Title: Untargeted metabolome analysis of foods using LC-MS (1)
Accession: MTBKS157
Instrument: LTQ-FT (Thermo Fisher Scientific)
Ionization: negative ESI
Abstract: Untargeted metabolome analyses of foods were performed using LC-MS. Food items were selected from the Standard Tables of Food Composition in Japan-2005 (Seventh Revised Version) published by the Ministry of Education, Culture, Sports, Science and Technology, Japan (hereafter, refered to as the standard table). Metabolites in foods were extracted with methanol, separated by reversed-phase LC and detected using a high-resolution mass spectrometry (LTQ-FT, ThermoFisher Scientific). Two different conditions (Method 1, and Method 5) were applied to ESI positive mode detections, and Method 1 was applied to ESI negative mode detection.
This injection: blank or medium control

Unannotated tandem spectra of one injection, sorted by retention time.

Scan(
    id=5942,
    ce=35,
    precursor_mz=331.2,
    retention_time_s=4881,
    ms2=[(284.9,2),(287.3,4),(313.2,100)]
)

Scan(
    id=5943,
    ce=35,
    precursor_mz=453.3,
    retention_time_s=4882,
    ms2=[(200.9,2),(407.3,100),(409.3,2),(435.0,11),(435.8,6)]
)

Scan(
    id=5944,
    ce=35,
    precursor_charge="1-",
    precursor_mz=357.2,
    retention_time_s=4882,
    ms2=[(187.3,4),(201.0,4),(229.1,4),(285.3,5),(312.1,4),(314.0,8),(322.1,6),(323.3,5),(324.4,15),(339.3,57),(340.3,100),(341.2,23),(342.2,19),(343.2,5)]
)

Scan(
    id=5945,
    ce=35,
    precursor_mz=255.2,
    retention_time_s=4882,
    ms2=[(127.0,3),(167.0,5),(169.2,5),(183.0,3),(193.1,3),(195.2,3),(209.1,6),(211.2,66),(213.1,4),(227.3,6),(237.1,100),(238.1,3),(239.2,5),(240.1,4)]
)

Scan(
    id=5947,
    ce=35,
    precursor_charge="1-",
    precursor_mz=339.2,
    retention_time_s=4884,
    ms2=[(183.1,5),(268.6,3),(321.3,100),(322.0,2),(323.3,14)]
)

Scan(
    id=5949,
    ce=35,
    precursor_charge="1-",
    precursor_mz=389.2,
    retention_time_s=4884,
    ms2=[(171.1,87),(185.2,9),(205.1,19),(215.1,16),(253.1,35),(293.1,8),(326.4,12),(327.7,33),(341.2,14),(346.0,12),(371.3,100),(372.6,76),(374.1,15)]
)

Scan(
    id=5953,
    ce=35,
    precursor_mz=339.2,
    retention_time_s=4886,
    ms2=[(182.9,5),(271.3,2),(295.2,5),(321.3,100),(322.6,3),(323.3,20)]
)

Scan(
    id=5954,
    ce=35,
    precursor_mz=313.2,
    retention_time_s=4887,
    ms2=[(169.1,5),(183.1,3),(197.3,6),(245.1,5),(251.3,26),(253.3,6),(265.0,3),(267.2,43),(268.0,3),(269.3,36),(277.2,5),(283.7,5),(295.3,100),(297.3,6)]
)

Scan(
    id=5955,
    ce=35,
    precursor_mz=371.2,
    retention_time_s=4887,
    ms2=[(325.2,3),(327.1,7),(335.3,7),(339.3,3),(341.4,2),(343.4,3),(353.3,100),(355.4,5)]
)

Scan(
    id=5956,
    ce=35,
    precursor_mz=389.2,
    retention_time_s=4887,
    ms2=[(171.1,18),(187.0,12),(205.0,34),(295.5,6),(339.2,6),(343.1,20),(345.5,6),(346.6,6),(353.2,17),(355.2,6),(370.7,20),(371.4,100),(372.4,13),(373.4,14)]
)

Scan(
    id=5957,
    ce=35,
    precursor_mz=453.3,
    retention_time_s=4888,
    ms2=[(200.9,6),(229.1,2),(391.1,4),(407.4,100),(408.6,3),(409.2,6),(410.3,2),(435.2,8),(436.0,2),(439.5,3)]
)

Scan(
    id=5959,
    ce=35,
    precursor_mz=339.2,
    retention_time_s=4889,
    ms2=[(183.0,8),(293.0,2),(295.2,6),(303.2,2),(321.2,100),(323.4,21)]
)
